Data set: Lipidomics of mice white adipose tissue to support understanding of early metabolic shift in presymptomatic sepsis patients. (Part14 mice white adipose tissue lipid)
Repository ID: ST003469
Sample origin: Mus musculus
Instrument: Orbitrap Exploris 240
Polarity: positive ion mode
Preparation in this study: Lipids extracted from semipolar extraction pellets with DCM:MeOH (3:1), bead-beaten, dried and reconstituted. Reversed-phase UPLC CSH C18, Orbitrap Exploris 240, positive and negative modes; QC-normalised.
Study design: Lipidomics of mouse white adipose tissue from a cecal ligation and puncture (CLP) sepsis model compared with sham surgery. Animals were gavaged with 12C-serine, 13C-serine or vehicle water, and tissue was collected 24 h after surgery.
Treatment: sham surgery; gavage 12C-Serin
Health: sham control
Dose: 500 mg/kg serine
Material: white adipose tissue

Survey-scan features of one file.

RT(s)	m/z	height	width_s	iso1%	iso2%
799	939.299	3.4e5	3	-	-
799	795.839	3.3e5	5	-	-
799	793.475	3.3e5	5	-	-
799	1053.281	3.1e5	8	-	-
799	846.873	2.9e5	7	-	-
799	788.581	8.8e5	7	-	-
799	950.703	6.5e5	5	-	-
799	846.625	6.1e5	9	-	-
799	811.602	5.9e5	10	-	-
799	782.354	5.4e5	3	-	-
799	830.611	5.0e5	8	-	-
799	795.365	4.9e5	4	-	-
799	835.990	4.8e5	5	-	-
799	835.618	4.7e5	9	-	-
799	1198.634	4.5e5	5	-	-
799	797.030	4.4e5	5	-	-
799	852.127	4.1e5	3	-	-
800	804.928	6.3e5	8	-	-
800	790.470	5.7e5	5	-	-
800	805.097	5.7e5	7	-	-
800	808.262	5.1e5	3	-	-
800	774.128	4.9e5	6	-	-
800	813.600	4.9e5	5	-	-
800	848.509	4.7e5	7	-	-
800	786.913	4.2e5	4	-	-
800	813.041	4.1e5	3	-	-
800	950.909	4.1e5	7	-	-
800	1198.385	3.7e5	6	-	-
801	806.595	7.7e5	10	-	-
801	806.480	6.2e5	7	-	-
801	881.649	5.8e5	7	-	-
801	762.563	5.5e5	7	-	-
801	796.585	5.4e5	10	-	-
801	777.239	5.1e5	6	-	-
801	798.257	5.0e5	6	-	-
801	805.266	4.3e5	7	-	-
801	974.126	4.0e5	3	-	-
801	808.151	3.6e5	7	-	-
801	1125.833	3.2e5	7	-	-
801	610.540	1.7e6	4	-	-
801	605.585	1.1e6	3	41	-
801	793.591	8.8e5	7	66	64
801	967.721	8.1e5	8	65	-
801	822.607	6.4e5	11	-	-
801	1212.896	5.9e5	3	-	-
801	837.496	5.6e5	3	-	-
801	814.602	5.2e5	7	-	-
801	626.512	5.1e5	3	-	-
801	809.707	4.9e5	7	-	-
801	832.499	4.8e5	5	-	-
801	973.924	4.7e5	4	-	-
801	939.099	4.6e5	8	-	-
801	827.611	4.2e5	6	-	-
801	985.531	4.2e5	5	-	-
801	844.703	4.0e5	4	-	-
801	877.646	3.8e5	7	-	-
801	796.921	3.8e5	3	-	-
801	973.719	3.8e5	8	-	-
801	808.346	3.6e5	5	-	-
801	822.820	3.4e5	6	-	-
801	804.488	3.1e5	10	-	-
801	791.694	3.0e5	6	-	-
801	1001.288	3.0e5	3	-	-
802	638.656	1.8e6	5	45	-
802	962.766	1.3e6	8	65	-
802	788.640	9.3e5	5	60	-
802	843.621	7.3e5	8	50	-
802	824.279	6.8e5	4	105	-
802	570.547	5.4e5	3	-	-
802	804.595	5.4e5	6	-	-
802	610.625	5.1e5	12	48	-
802	1241.918	4.7e5	7	-	-
802	983.692	3.6e5	3	-	-
802	774.015	3.6e5	3	-	-
802	997.542	3.3e5	6	-	-
802	803.038	3.2e5	5	-	-
802	1227.406	3.2e5	5	97	-
802	908.670	3.2e5	6	-	-
802	749.553	3.0e5	7	-	-
802	1023.752	3.0e5	3	-	-
802	938.267	2.9e5	3	-	-
802	717.539	2.6e5	3	-	-
803	892.299	5.3e5	4	86	84
803	598.541	5.2e5	3	-	-
803	780.466	5.1e5	4	-	-
803	624.640	4.1e5	5	-	-
803	1008.748	4.1e5	6	-	-
803	587.549	3.8e5	6	-	-
803	985.734	3.8e5	9	-	-
803	965.304	3.8e5	3	-	-
803	746.555	3.7e5	7	-	-
803	767.457	3.7e5	5	-	-
803	1224.326	3.2e5	7	-	-
803	770.570	3.0e5	7	-	-
803	819.273	2.8e5	5	-	-
803	432.280	2.2e5	11	-	-
803	603.496	6.0e5	4	-	-
803	829.679	4.7e5	4	-	-
803	788.474	4.5e5	6	-	-
803	791.917	4.0e5	8	-	-
803	790.137	3.6e5	4	-	-
803	1256.187	3.1e5	7	99	-
803	864.640	3.0e5	6	-	-
803	1256.428	2.9e5	6	-	-
803	1077.232	2.8e5	3	-	-
803	710.518	2.7e5	13	-	-
803	1133.274	2.7e5	7	-	-
803	610.184	2.1e5	12	-	-
804	1072.234	1.7e6	5	100	89
804	1194.314	9.5e5	5	48	-
804	1050.150	9.2e5	5	98	67
804	1162.283	5.6e5	5	100	-
804	1008.950	5.4e5	4	-	-
804	1032.168	4.7e5	5	-	-
804	804.707	4.5e5	5	-	-
804	1027.180	4.5e5	4	88	-
804	1271.188	4.1e5	3	-	-
804	1165.283	4.0e5	4	-	-
804	824.449	3.9e5	7	-	-
804	1183.875	3.9e5	5	-	-
804	843.629	3.9e5	5	108	-
804	997.341	3.8e5	8	-	-
804	875.646	3.3e5	7	-	-
804	1010.253	2.4e5	4	-	-
804	1271.442	2.3e5	5	-	-
804	908.549	1.9e5	9	-	-
805	758.222	1.6e6	5	75	62
805	1086.250	1.4e6	5	91	95
805	799.668	1.1e6	5	44	-
805	1049.155	7.1e5	5	-	-
805	1065.132	5.9e5	5	92	81
805	863.142	5.8e5	3	-	-
805	780.589	5.3e5	4	63	-
805	1178.295	5.2e5	10	-	-
805	1020.761	4.0e5	4	-	-
805	1270.939	3.8e5	3	-	-
805	1031.966	3.6e5	7	-	-
805	853.302	3.3e5	6	-	-
805	704.618	2.6e5	3	-	-
805	1031.764	2.6e5	5	-	-
805	802.632	2.6e5	5	-	-
805	748.621	2.0e5	6	-	-
805	667.527	1.4e6	5	44	-
805	683.501	6.0e5	4	50	-
805	1020.358	4.6e5	5	-	-
805	1043.775	4.6e5	4	-	-
805	800.268	3.7e5	3	-	-
805	833.618	3.4e5	12	-	-
805	742.413	3.1e5	3	-	-
805	1020.158	3.1e5	3	-	-
805	872.651	3.1e5	5	-	-
805	1008.549	2.7e5	6	-	-
805	938.126	2.3e5	4	-	-
806	1195.221	1.7e6	36	104	-
806	1198.218	7.3e5	29	49	-
806	862.976	4.1e5	4	-	-
806	1055.585	2.8e5	7	-	-
806	759.283	2.7e5	5	-	-
806	1299.960	2.5e5	4	-	-
806	1285.699	2.3e5	3	-	-
806	819.194	2.2e5	3	-	-
807	629.512	1.2e6	5	38	-
807	625.560	6.0e5	4	-	-
807	645.486	4.0e5	5	-	-
807	901.673	3.2e5	8	93	-
807	1043.975	3.2e5	5	-	-
807	1066.791	2.9e5	6	-	-
807	1314.470	2.8e5	5	-	-
807	1078.800	2.7e5	5	-	-
807	767.433	2.6e5	5	-	-
807	882.493	2.6e5	4	-	-
807	892.164	2.5e5	8	-	-
807	1067.392	2.3e5	5	-	-
807	1222.326	2.2e5	8	-	-
807	1329.229	1.9e5	3	-	-
807	1328.979	1.8e5	3	88	-
807	969.301	5.4e5	3	-	-
807	1066.991	4.8e5	4	-	-
807	1078.399	4.5e5	3	-	-
807	911.514	3.1e5	5	-	-
807	1067.194	3.0e5	5	-	-
807	1090.407	2.8e5	5	-	-
807	1055.383	2.6e5	6	-	-
807	792.022	2.1e5	5	-	-
807	1344.240	1.9e5	5	-	-
807	921.520	1.9e5	3	-	-
807	1343.493	1.6e5	3	-	-
808	690.567	5.6e5	4	50	-
808	1078.601	4.6e5	4	-	-
808	1090.008	3.6e5	4	-	-
808	240.096	3.3e5	16	-	-
808	1102.018	2.8e5	3	-	-
808	911.677	2.7e5	6	-	-
808	1358.002	2.2e5	5	-	-
808	1101.416	2.1e5	5	-	-
809	848.272	1.1e6	6	64	-
809	931.026	4.4e5	4	-	-
809	851.270	3.7e5	6	-	-
809	901.840	3.2e5	4	-	-
809	783.585	2.5e5	4	-	-
